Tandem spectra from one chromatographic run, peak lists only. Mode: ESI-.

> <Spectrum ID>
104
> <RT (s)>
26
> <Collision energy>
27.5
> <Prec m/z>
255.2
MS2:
111.1|2, 121.8|3, 137.2|2, 155.4|2, 158.3|2
184.8|3, 193.0|1, 193.9|2, 196.1|2, 199.0|2
209.2|5, 210.2|2, 211.0|10, 215.2|4, 216.8|2
226.1|1, 236.8|100, 238.0|8, 238.9|3, 244.9|3
246.2|11, 255.2|21

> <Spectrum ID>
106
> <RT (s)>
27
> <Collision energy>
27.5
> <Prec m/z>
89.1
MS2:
88.1|8, 89.0|100

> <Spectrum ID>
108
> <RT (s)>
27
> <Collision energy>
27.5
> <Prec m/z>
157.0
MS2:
94.1|1, 95.1|1, 110.9|2, 112.2|4, 113.0|8
128.1|1, 129.3|1, 138.0|3, 139.1|2, 157.1|100

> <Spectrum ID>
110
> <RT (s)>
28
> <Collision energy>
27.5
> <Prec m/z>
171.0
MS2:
58.9|4, 83.1|2, 98.0|1, 100.6|1, 109.2|5
114.9|2, 123.0|3, 124.5|6, 125.2|5, 126.1|8
127.0|59, 127.8|1, 129.1|1, 138.9|1, 140.1|1
141.0|1, 142.3|1, 143.1|3, 151.0|2, 152.1|3
153.1|17, 171.0|100

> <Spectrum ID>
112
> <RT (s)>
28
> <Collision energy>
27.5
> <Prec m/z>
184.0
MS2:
57.0|7, 68.8|11, 72.1|5, 73.2|5, 89.0|60
96.9|4, 100.8|14, 112.9|5, 119.2|4, 121.1|3
124.8|4, 132.9|9, 135.0|3, 139.0|100, 139.9|26
140.9|21, 147.1|4, 155.1|21, 161.0|3, 165.1|42
165.9|11, 168.3|5

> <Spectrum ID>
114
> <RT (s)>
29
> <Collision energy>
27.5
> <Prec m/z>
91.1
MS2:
59.0|6, 70.9|9, 89.0|4, 90.9|100

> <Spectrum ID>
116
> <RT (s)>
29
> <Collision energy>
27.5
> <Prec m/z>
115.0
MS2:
59.0|1, 71.0|1, 114.9|100

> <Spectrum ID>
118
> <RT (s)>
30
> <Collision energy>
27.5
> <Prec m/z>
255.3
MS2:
94.8|1, 106.8|2, 123.0|1, 141.3|2, 186.2|1
191.7|1, 193.1|3, 197.0|3, 207.2|3, 210.8|5
222.0|2, 225.3|1, 232.2|1, 234.5|2, 236.8|100
238.0|11, 238.8|2, 240.4|11, 243.0|11, 245.7|6
246.7|24, 255.2|42

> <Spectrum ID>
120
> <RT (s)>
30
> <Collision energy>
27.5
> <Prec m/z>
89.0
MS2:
88.0|6, 88.9|100

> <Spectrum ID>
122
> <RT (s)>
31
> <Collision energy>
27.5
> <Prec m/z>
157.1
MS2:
74.0|1, 86.9|1, 96.7|1, 98.0|1, 100.9|2
111.1|3, 113.1|6, 127.7|1, 137.9|2, 138.9|6
157.1|100

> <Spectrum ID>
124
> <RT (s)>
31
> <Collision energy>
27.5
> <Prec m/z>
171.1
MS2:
59.9|1, 79.1|1, 84.9|2, 89.0|1, 100.8|4
106.0|1, 108.9|2, 114.9|1, 125.1|5, 127.0|84
128.2|5, 128.9|2, 139.1|1, 141.0|1, 142.2|3
143.0|1, 152.1|1, 153.1|16, 171.2|100

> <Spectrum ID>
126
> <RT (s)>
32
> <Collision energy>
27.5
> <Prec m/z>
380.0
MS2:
158.9|15, 177.0|3, 180.9|2, 183.9|1, 264.0|2
278.9|3, 282.1|100, 283.1|8, 292.0|7, 301.2|1
317.1|4, 317.8|3, 334.5|3, 335.3|9, 336.2|24
344.1|2, 361.0|8, 362.1|19, 363.1|6

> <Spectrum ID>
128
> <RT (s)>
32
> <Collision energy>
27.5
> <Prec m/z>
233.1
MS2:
127.0|2, 144.9|100, 171.0|17, 214.9|7

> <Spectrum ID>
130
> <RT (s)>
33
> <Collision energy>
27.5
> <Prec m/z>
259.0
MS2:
241.0|100

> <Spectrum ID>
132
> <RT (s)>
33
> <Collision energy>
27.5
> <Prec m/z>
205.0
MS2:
86.9|1, 100.0|1, 124.9|100, 126.0|1, 130.8|2
142.9|2, 144.9|1, 160.3|3, 161.1|8, 169.0|1
186.9|82

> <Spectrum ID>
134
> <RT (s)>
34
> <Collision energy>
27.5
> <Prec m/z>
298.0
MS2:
113.0|3, 140.0|3, 157.0|27, 236.1|23, 254.1|1
279.9|100, 281.1|1

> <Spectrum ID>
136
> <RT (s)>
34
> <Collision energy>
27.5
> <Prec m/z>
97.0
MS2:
79.1|1, 97.1|100

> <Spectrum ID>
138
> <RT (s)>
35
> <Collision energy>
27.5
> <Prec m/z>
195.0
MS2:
96.9|4, 176.9|100

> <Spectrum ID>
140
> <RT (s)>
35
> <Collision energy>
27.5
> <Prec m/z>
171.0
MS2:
79.0|100, 96.9|1, 127.1|3, 153.0|3, 171.0|2

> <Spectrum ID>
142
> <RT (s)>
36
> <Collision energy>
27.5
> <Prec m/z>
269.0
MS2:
96.9|1, 171.1|100, 250.9|3

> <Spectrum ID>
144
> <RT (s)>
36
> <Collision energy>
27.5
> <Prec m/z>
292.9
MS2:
194.8|100

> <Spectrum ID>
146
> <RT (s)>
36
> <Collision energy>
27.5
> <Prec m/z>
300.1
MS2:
96.9|51, 139.0|1, 166.1|2, 181.0|2, 184.2|7
199.0|100, 200.9|6, 252.2|1, 264.0|13, 282.0|84

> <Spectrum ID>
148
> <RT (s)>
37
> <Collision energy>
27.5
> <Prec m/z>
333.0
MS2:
152.9|100, 154.0|1, 170.9|1, 241.0|38, 242.0|2

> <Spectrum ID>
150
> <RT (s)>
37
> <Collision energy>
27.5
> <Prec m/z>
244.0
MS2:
96.9|100, 146.1|27, 168.1|3, 179.1|2, 180.7|9
181.8|88, 196.9|1, 197.7|1, 198.3|5, 199.0|11
199.7|56, 225.2|1

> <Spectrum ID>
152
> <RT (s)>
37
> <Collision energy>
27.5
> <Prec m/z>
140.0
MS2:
78.8|100, 139.9|54

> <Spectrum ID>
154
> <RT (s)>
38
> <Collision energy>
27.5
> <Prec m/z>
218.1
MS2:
168.0|100

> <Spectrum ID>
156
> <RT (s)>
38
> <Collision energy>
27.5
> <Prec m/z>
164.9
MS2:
57.0|2, 74.9|7, 85.0|3, 99.0|2, 101.0|1
111.1|1, 124.0|3, 129.0|34, 146.0|3, 146.9|100
165.1|7

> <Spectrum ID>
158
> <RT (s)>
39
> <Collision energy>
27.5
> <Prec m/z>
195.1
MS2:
75.0|3, 87.0|2, 98.9|5, 128.9|100, 141.0|2
159.1|14, 177.0|38

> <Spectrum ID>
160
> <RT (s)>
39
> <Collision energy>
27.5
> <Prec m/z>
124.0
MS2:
123.8|100

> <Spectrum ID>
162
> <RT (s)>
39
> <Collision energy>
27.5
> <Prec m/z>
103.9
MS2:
74.1|1, 103.9|100

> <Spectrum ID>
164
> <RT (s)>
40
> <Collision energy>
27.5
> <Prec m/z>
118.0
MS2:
73.0|1, 74.0|5, 89.1|1, 118.1|100

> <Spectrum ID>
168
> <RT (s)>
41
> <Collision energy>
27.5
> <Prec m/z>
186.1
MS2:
89.9|8, 90.9|19, 92.0|30, 92.9|24, 110.8|7
116.0|16, 117.0|15, 118.0|10, 122.0|9, 123.1|15
124.0|60, 134.9|13, 135.9|8, 145.9|8, 147.0|53
148.0|50, 149.1|13, 154.2|8, 155.1|11, 165.9|49
167.0|100, 168.0|57

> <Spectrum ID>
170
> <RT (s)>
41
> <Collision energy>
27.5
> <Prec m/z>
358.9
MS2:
153.0|4, 171.0|11, 174.4|5, 179.0|8, 191.9|4
209.1|3, 220.9|22, 239.0|4, 242.0|9, 269.0|5
272.8|52, 273.9|100, 275.0|24, 276.0|4, 289.0|11
290.1|5, 290.9|5, 296.9|16, 299.0|7, 313.9|15
315.0|11, 341.1|20

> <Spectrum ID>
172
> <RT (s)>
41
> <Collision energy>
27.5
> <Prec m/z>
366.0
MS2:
113.0|3, 130.9|3, 143.1|5, 161.1|6, 178.9|100
180.0|6, 184.0|3, 185.0|36, 185.9|21, 214.1|3
216.0|2, 246.0|5, 271.0|4, 275.0|5, 275.9|12
281.0|8, 282.0|3, 305.1|6, 306.0|8, 320.9|10
347.2|4, 348.0|3

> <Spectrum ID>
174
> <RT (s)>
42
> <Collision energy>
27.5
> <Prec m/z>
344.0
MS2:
164.0|100, 179.0|2

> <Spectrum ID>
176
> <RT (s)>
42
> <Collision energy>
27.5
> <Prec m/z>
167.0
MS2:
123.9|27, 125.0|1, 166.9|100

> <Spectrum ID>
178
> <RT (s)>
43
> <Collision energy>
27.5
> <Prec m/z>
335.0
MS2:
167.1|100

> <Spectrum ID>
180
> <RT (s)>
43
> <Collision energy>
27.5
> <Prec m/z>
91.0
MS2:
59.0|2, 71.0|3, 89.1|4, 91.1|100

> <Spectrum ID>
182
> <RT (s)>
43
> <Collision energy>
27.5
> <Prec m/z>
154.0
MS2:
71.9|1, 93.1|1, 108.1|1, 109.1|2, 110.0|2
136.0|24, 137.0|23, 154.0|100

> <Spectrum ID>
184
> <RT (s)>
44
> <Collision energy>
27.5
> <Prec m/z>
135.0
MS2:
74.1|1, 91.0|100, 102.0|2, 103.7|4, 108.9|2
117.0|2, 118.0|1, 135.1|22

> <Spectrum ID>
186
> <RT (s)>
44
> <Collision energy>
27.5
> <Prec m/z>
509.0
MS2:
166.9|100

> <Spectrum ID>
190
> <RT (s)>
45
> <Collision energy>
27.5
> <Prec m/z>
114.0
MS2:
114.0|100

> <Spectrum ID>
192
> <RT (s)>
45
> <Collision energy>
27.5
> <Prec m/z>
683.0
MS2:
221.0|6, 281.0|3, 310.9|1, 323.0|6, 340.9|100
442.9|1, 502.2|1, 502.9|4, 520.9|3, 592.8|4
604.7|2, 622.9|13

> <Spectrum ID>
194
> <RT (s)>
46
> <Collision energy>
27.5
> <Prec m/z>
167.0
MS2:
102.0|1, 107.0|7, 122.9|1, 123.9|33, 125.0|1
167.0|100

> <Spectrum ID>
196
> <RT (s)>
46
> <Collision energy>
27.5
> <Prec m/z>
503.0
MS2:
161.1|1, 179.1|10, 221.1|19, 262.2|1, 262.9|14
280.3|4, 281.0|24, 341.0|1, 400.9|3, 425.0|100
442.9|3, 466.9|3, 485.0|67

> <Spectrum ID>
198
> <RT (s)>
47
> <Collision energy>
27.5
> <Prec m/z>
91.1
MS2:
59.0|2, 71.0|3, 88.9|2, 91.1|100

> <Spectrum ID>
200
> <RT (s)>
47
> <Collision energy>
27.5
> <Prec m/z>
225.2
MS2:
88.0|3, 110.1|3, 154.0|100, 155.1|2, 163.1|31
164.1|1, 181.2|5, 207.0|9, 208.0|1

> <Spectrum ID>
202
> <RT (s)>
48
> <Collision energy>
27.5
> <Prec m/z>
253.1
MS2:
85.0|1, 87.0|6, 88.9|22, 91.0|10, 97.0|1
101.0|37, 106.7|2, 113.0|25, 118.8|34, 125.0|3
130.9|10, 143.0|41, 148.9|6, 150.4|3, 151.0|12
161.0|44, 178.9|100, 234.1|1

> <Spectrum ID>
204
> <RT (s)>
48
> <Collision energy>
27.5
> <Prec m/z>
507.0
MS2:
253.1|100

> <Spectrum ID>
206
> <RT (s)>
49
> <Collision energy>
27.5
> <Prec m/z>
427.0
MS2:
131.1|4, 173.2|100

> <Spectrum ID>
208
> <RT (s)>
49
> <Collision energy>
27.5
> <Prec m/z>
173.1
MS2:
113.1|1, 129.2|1, 131.0|100, 155.0|4, 173.0|24

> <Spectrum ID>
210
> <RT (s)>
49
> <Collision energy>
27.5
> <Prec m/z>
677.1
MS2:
221.0|5, 262.9|1, 280.9|4, 323.0|4, 340.9|40
383.1|2, 424.5|5, 425.1|18, 442.5|1, 484.5|1
485.1|5, 503.1|100

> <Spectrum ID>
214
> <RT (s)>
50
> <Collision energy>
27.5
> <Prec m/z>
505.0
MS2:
161.0|9, 162.1|4, 179.0|33, 180.1|16, 221.0|8
222.1|6, 251.6|4, 263.7|3, 280.8|6, 282.0|6
323.1|34, 324.1|51, 325.2|8, 341.0|69, 342.1|100
343.2|3, 384.1|2, 425.2|9, 426.0|28, 443.0|2
443.9|2, 486.0|10

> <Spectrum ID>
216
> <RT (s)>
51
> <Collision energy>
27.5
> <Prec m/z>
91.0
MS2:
59.0|6, 70.9|8, 88.9|4, 90.9|100

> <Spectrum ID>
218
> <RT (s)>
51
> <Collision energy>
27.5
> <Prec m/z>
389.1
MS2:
122.0|2, 164.9|52, 166.0|1, 285.1|37, 328.1|16
328.9|2, 345.1|1, 372.0|100, 373.1|1

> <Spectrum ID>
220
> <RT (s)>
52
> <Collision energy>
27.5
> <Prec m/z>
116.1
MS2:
116.1|100

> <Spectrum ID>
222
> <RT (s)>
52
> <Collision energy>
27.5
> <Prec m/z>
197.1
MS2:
85.0|1, 127.0|2, 134.0|4, 140.1|2, 152.3|1
153.9|100, 155.1|3, 164.9|55, 166.0|2, 178.0|2
179.0|2

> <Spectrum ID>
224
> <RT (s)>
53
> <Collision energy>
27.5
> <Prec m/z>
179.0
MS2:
77.0|1, 134.0|1, 135.1|2, 135.9|47, 137.0|3
143.0|2, 148.8|1, 150.1|1, 151.0|5, 161.1|5
178.9|100

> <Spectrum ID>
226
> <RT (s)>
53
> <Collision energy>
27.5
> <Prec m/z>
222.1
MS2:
64.0|6, 78.9|86, 97.0|3, 98.2|3, 142.0|6
176.2|1, 177.1|4, 178.1|3, 180.0|100, 181.0|4
193.1|4, 203.9|6

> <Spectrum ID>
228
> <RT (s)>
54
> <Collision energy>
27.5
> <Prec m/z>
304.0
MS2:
96.9|2, 109.9|100, 148.1|3, 149.0|4, 176.0|3
178.0|2, 180.1|3, 193.1|4, 206.1|15, 210.0|3
222.0|6, 224.0|85, 225.0|9, 260.0|5, 286.0|2

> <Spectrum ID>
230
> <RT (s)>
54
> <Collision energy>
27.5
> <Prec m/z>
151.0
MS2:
107.9|7, 150.9|100

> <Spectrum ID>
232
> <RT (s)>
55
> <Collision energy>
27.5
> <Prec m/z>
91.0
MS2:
58.9|7, 71.0|10, 88.9|4, 90.9|100

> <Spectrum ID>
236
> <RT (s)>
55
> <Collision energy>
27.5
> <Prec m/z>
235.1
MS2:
80.9|7, 86.3|2, 104.2|1, 107.0|90, 108.1|5
109.0|1, 123.9|100, 124.9|4, 127.0|15, 128.1|3
151.1|2, 153.0|9, 169.1|2, 171.0|29, 172.0|2
177.9|2, 189.9|4, 191.1|5, 206.0|2, 207.2|7
220.2|7, 235.0|32

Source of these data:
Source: Rattus norvegicus
Acquired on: Thermo Q Exactive Orbitrap
Study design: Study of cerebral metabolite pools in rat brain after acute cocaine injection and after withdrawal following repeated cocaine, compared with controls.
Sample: material: brain tissue; method: negative mode, reversed phase C18-PFP; chromatography: Reversed phase; ACE Excel 2 C18-PFP (100 x 2.1mm, 2um)
Dataset: Cocaine administration and withdrawal
